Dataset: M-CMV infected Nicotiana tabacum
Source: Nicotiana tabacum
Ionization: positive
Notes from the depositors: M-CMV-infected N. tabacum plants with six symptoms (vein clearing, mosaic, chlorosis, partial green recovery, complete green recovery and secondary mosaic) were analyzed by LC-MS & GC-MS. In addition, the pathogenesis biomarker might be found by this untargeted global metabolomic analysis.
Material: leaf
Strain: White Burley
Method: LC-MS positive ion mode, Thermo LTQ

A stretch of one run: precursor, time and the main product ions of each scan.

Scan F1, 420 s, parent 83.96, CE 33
74.04 1
83.84 100

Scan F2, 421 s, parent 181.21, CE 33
133.03 63
134.10 100
135.03 33
136.00 3
162.08 6
163.03 21
164.18 4

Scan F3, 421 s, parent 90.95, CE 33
60.87 5
61.96 7
90.94 100

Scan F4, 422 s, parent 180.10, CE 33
122.91 3
131.88 9
132.99 79
134.01 100
135.03 25
146.82 5
150.87 5
152.00 4
160.99 11
161.99 19
163.12 80
179.93 3

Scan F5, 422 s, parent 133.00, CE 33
72.83 53
73.79 3
74.90 4
86.00 16
86.89 22
88.93 6
100.02 4
100.93 100
103.87 8
104.90 5
113.84 27
114.95 21
115.86 3
133.08 44

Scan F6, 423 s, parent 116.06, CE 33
83.88 100
86.98 3
96.86 7
115.96 65

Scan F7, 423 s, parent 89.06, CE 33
60.95 10
88.81 100

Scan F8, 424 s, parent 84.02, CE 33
83.83 100

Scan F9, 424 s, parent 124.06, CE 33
67.98 7
105.90 4
106.94 100
123.95 64

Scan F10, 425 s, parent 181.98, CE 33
133.01 46
133.99 100
134.98 36
136.00 4
163.15 6
163.96 20

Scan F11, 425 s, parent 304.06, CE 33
199.04 18
285.36 6
286.85 100

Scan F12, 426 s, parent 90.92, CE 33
60.91 4
61.88 5
72.86 4
90.98 100

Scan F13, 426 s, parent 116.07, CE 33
83.92 100
86.93 3
96.85 7
115.93 72

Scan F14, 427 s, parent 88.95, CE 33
60.81 9
88.97 100

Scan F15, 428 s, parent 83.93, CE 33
83.90 100

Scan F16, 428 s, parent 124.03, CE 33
67.92 9
106.79 100
123.98 65

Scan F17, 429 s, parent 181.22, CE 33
131.93 4
132.99 56
133.92 100
135.01 34
136.06 4
161.97 4
163.02 18
164.11 4

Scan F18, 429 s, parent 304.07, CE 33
199.17 14
285.29 4
285.94 4
286.89 100

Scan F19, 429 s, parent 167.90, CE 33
83.84 40
84.87 8
120.97 49
122.12 21
123.10 11
125.00 4
131.95 5
134.99 3
135.93 4
138.87 19
140.04 24
148.36 4
149.09 45
150.00 100
151.04 78
167.99 4

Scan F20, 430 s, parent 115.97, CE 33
83.86 100
96.87 7
115.84 74

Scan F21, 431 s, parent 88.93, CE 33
60.77 10
88.90 100

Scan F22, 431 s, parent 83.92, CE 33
83.88 100

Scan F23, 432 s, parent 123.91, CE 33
67.79 9
106.06 8
107.05 100
123.90 82

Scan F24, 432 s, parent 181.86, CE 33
133.00 49
133.93 100
134.99 39
136.03 5
163.10 6
163.89 19

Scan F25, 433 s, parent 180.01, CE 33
122.95 4
132.03 21
133.05 99
134.04 84
134.98 30
136.10 3
147.01 4
148.11 3
151.05 14
152.02 6
160.90 22
161.85 27
162.96 100
180.09 5

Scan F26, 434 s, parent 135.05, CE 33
72.91 2
74.01 1
88.07 1
88.89 25
101.94 1
105.98 1
106.82 6
107.81 2
115.92 3
116.96 6
118.00 6
134.98 100

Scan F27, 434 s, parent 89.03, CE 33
60.82 10
88.79 100

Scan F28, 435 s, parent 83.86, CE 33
83.94 100

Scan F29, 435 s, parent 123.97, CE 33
67.90 8
105.88 5
106.87 100
123.92 71

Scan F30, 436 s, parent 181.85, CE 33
133.03 52
134.05 100
135.07 42
136.02 5
162.13 4
163.14 6
163.91 18

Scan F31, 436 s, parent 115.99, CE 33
83.87 100
86.88 3
96.93 5
115.90 69

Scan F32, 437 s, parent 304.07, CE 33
199.11 14
285.67 6
286.85 100

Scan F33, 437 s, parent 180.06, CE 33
132.04 10
132.98 85
133.98 100
135.05 29
150.90 7
151.94 4
161.05 12
162.06 26
163.01 74
180.02 4

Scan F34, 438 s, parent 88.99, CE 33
60.90 11
88.87 100

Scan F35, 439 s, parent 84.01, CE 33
83.92 100

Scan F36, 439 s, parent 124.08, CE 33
67.87 9
106.87 100
123.86 64

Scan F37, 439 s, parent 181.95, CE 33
133.03 48
133.99 100
134.97 39
136.02 5
161.97 3
163.15 8
163.96 24

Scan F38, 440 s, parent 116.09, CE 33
83.80 100
86.80 3
96.94 6
115.86 68

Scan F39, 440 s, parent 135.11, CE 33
72.85 1
73.97 1
88.20 2
88.96 25
90.92 1
106.87 7
107.71 2
115.86 3
116.93 6
117.92 7
134.99 100

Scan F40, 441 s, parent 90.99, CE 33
61.90 4
72.88 3
90.79 100

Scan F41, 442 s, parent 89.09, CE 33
60.83 12
88.88 100

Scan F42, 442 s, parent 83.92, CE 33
83.83 100

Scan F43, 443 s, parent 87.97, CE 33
87.07 12
88.03 100

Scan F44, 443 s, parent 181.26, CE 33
132.11 4
133.09 69
134.05 100
135.09 39
136.05 5
162.18 8
163.06 16
164.16 4

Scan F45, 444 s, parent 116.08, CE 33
83.85 100
96.85 6
115.96 72

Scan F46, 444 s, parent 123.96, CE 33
67.80 9
106.97 100
123.96 69

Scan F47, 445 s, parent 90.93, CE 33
60.86 4
61.87 5
72.96 3
90.86 100

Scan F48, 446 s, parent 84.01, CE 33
82.99 1
83.88 100

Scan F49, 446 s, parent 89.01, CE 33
60.93 10
88.93 100

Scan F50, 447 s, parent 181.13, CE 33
132.18 5
133.00 62
134.00 100
135.02 32
135.96 3
161.97 8
162.93 22
163.96 3

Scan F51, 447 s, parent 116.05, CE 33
83.83 100
86.86 3
87.99 3
96.96 7
115.92 70
